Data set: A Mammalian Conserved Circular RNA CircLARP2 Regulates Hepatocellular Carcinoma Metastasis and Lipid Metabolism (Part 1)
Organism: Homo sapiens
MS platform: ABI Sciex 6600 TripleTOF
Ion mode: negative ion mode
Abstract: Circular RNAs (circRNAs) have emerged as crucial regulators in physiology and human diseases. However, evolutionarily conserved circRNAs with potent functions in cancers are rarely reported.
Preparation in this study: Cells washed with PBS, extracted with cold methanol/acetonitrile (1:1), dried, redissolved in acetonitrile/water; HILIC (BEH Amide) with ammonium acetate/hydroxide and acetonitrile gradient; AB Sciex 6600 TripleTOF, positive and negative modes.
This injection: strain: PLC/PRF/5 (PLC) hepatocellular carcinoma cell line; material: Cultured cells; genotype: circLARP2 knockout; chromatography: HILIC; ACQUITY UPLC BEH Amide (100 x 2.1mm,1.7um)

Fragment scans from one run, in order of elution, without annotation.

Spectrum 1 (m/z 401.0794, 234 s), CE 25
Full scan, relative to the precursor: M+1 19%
112.985/100
331.111/73
357.089/39
313.100/32
264.876/25
264.938/25
217.913/20
180.973/17
332.999/16
248.904/16
174.955/13
155.170/12
144.050/12
265.150/11

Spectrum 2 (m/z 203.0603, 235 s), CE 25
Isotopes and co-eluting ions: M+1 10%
161.013/100
203.060/20
118.966/10
114.938/9
156.999/7
158.997/5

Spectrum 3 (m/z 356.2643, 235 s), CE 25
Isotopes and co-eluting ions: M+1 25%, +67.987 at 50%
174.956/100
288.938/64
112.985/47
158.978/43
248.903/22
115.921/21
75.936/17

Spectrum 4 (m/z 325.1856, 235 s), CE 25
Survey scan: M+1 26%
325.184/100
189.008/34
174.956/13
215.916/9
146.961/8
126.905/7
108.923/6
144.959/5
257.239/4

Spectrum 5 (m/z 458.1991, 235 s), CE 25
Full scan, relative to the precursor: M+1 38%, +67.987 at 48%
191.946/100
144.959/88
174.956/75
188.949/63
381.067/49
160.993/43
173.036/40

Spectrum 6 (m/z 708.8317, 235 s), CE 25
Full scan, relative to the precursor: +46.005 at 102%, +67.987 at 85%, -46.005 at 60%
112.985/100
217.903/59
337.782/55
187.133/55
174.955/54
615.933/50
406.037/49
427.499/48
327.305/46

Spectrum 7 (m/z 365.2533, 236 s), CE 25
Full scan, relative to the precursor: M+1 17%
123.998/100
365.252/21
213.763/11
174.956/11
166.924/8
160.976/8
296.883/5
125.006/5
301.947/4
84.014/3

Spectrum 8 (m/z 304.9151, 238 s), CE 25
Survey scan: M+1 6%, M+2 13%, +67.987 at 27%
174.956/100
146.961/18
304.915/4

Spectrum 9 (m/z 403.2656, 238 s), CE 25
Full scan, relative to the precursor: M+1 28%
403.265/100
198.922/8
154.932/5
174.957/4
112.985/3
216.886/3
205.045/3
288.866/2
239.972/2
330.762/2

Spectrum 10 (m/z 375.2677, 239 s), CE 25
102.956/100
112.985/32
238.881/20
183.914/18
170.945/18
238.931/16
174.956/16
82.887/11

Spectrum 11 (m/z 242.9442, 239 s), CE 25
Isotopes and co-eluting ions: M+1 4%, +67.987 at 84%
174.956/100
146.961/26

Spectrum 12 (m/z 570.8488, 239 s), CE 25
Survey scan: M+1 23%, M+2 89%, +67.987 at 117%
304.916/100
434.875/46
174.956/37
216.086/8
207.850/8
307.929/8
366.897/7
419.052/7
165.921/7
79.091/6
137.971/6
